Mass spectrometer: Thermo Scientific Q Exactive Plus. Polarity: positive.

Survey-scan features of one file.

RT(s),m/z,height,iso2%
677,576.1977,5.3e5,-
677,569.1796,4.9e5,-
677,576.0305,4.8e5,-
677,573.6947,4.4e5,-
677,529.3347,4.0e5,-
677,566.5237,3.9e5,-
678,371.2587,3.0e6,-
678,616.3660,2.7e6,-
678,600.8820,1.8e6,-
678,601.0492,1.7e6,-
678,593.5443,1.6e6,-
678,593.7115,1.3e6,-
678,610.6911,8.6e5,-
678,605.0157,8.4e5,-
678,600.7151,6.8e5,-
678,639.3396,6.6e5,-
678,599.3383,6.1e5,-
678,590.8744,5.3e5,-
678,573.8614,5.2e5,-
678,584.0216,4.6e5,-
678,579.3523,3.9e5,-
678,348.2751,2.0e6,-
678,557.6648,1.8e6,-
678,615.5575,1.2e6,-
678,608.3871,1.1e6,-
678,551.9898,7.1e5,-
678,353.2305,6.7e5,-
678,532.9739,6.6e5,-
678,546.6488,5.2e5,-
678,594.3657,5.2e5,-
678,605.3795,4.4e5,-
678,598.2102,4.1e5,-
679,631.0417,2.6e6,-
679,572.3404,1.6e6,-
679,625.3665,9.9e5,-
679,623.0623,9.6e5,-
679,619.6913,8.1e5,-
679,573.0091,7.3e5,-
679,614.0158,7.3e5,-
679,295.2274,6.9e5,-
679,603.2123,5.2e5,-
679,195.1383,4.8e5,-
679,456.3173,4.4e5,-
679,620.2247,4.1e5,-
680,426.3222,2.7e6,-
680,645.7172,2.4e6,-
680,391.2851,2.3e6,-
680,640.0419,9.0e5,-
680,637.5706,7.5e5,-
680,547.6492,7.4e5,-
680,628.6911,7.1e5,-
680,403.1030,6.5e5,-
680,634.3663,6.1e5,-
680,564.5561,3.9e5,-
681,660.3922,2.2e6,-
681,422.2906,1.6e6,-
681,387.2535,8.4e5,-
681,654.7172,7.6e5,-
681,649.0420,7.4e5,-
681,562.3249,7.0e5,-
681,645.0756,6.4e5,-
681,581.6757,6.0e5,-
681,652.4135,5.9e5,-
682,675.0682,2.1e6,-
682,538.3389,9.7e5,-
682,368.2650,7.9e5,-
682,669.3929,7.6e5,-
682,574.2237,6.9e5,-
682,590.3408,6.8e5,-
682,582.3646,5.6e5,-
682,584.6649,5.1e5,-
682,643.3637,5.0e5,-
682,565.6479,4.5e5,-
682,351.2388,4.1e5,-
682,536.2859,3.6e6,-
682,423.2173,1.5e6,-
682,519.2596,1.2e6,-
682,459.2384,9.6e5,-
682,483.2386,8.2e5,-
682,294.1740,7.2e5,-
682,580.6572,7.0e5,-
682,577.0001,7.0e5,-
682,658.0420,6.1e5,-
682,663.7174,6.0e5,-
682,650.3768,5.8e5,-
682,580.5127,5.8e5,-
682,541.2415,5.1e5,-
682,318.1741,4.1e5,-
683,689.7435,2.2e6,-
683,591.6756,7.9e5,-
683,599.6732,5.5e5,-
683,599.5248,5.4e5,-
683,678.3926,5.0e5,-
683,684.0686,4.9e5,-
683,673.0514,4.5e5,-
684,704.4189,1.9e6,-
684,544.0802,1.9e6,-
684,543.8293,1.4e6,-
684,533.0738,1.2e6,-
684,606.3508,8.3e5,-
684,624.6839,6.6e5,-
684,665.0524,5.9e5,-
684,698.7433,5.0e5,-
684,693.0680,4.6e5,-
684,343.2123,4.1e5,-
685,554.8364,1.6e6,-
685,719.0944,1.2e6,-
685,621.0264,7.7e5,-
685,679.7280,6.2e5,-
685,500.0549,5.4e5,-
685,546.5735,5.3e5,-
685,531.0598,4.7e5,-
686,565.8426,2.0e6,-
686,566.0936,1.9e6,-
686,555.0870,1.8e6,-
686,237.0761,1.1e6,-
686,733.7696,9.7e5,-
686,511.0607,9.7e5,-
686,510.8099,9.0e5,-
686,561.8371,7.6e5,-
686,635.7013,6.9e5,-
686,548.8159,6.2e5,-
686,694.4030,5.9e5,-
686,538.0602,5.8e5,-
686,542.3167,5.8e5,-
686,553.3232,5.5e5,-
686,561.5858,5.5e5,-
686,385.0918,5.4e5,-
686,537.8092,5.1e5,-
686,553.0726,5.0e5,-
686,542.0664,4.8e5,-
686,500.3051,3.9e5,-
686,577.1001,2.4e6,-
686,576.8492,2.3e6,-
686,521.8165,1.2e6,-
686,522.0674,1.0e6,-
686,564.3305,8.2e5,-
686,748.4448,7.8e5,-
686,611.3437,7.4e5,-
686,549.0669,7.0e5,-
686,559.8226,6.8e5,-
686,560.0735,6.5e5,-
686,577.6013,6.2e5,-
686,650.7116,6.2e5,-
686,763.1204,6.1e5,-
686,568.3356,5.7e5,-
686,709.0788,5.1e5,-
686,723.7542,4.9e5,-
686,564.5806,4.7e5,-
686,573.0946,4.5e5,-
686,517.8107,4.3e5,-
686,509.2972,3.8e5,-
687,588.1065,2.1e6,-
687,587.8557,1.6e6,-
687,532.8233,1.3e6,-
687,249.1855,1.2e6,-
687,267.1961,9.1e5,-
687,586.3433,8.4e5,-
687,571.0805,7.1e5,-
687,575.3372,6.9e5,-
687,303.2173,6.7e5,-
687,583.8502,6.4e5,-
687,588.6081,6.3e5,-
687,583.5991,6.2e5,-
687,285.2066,5.8e5,-
687,579.3425,5.7e5,-
687,575.0862,5.2e5,-
687,520.3037,5.1e5,-
687,570.8289,4.9e5,-
687,590.3493,4.7e5,-
687,524.5609,4.5e5,-
687,403.2471,4.5e5,-
687,528.8175,4.4e5,-
687,515.7963,4.4e5,-
687,777.7964,4.4e5,-
687,738.4291,4.4e5,-
687,513.3032,4.3e5,-
687,529.0682,4.0e5,-
687,520.0532,4.0e5,-
687,524.3096,3.9e5,-
687,325.2008,3.9e5,-
688,599.1130,1.9e6,-
688,610.1197,1.6e6,-
688,609.8688,1.4e6,-
688,598.8622,1.4e6,-
688,544.3311,1.1e6,-
688,185.1540,9.8e5,-
688,167.1434,9.0e5,-
688,599.6145,6.5e5,-
688,582.0868,6.4e5,-
688,593.0931,6.3e5,-
688,594.6054,5.8e5,-
688,581.8355,5.8e5,-
688,590.5999,5.2e5,-
688,601.3546,5.1e5,-
688,539.8241,4.9e5,-
688,592.8425,4.8e5,-
688,544.5816,4.6e5,-
688,531.5610,4.6e5,-
688,539.5733,4.6e5,-
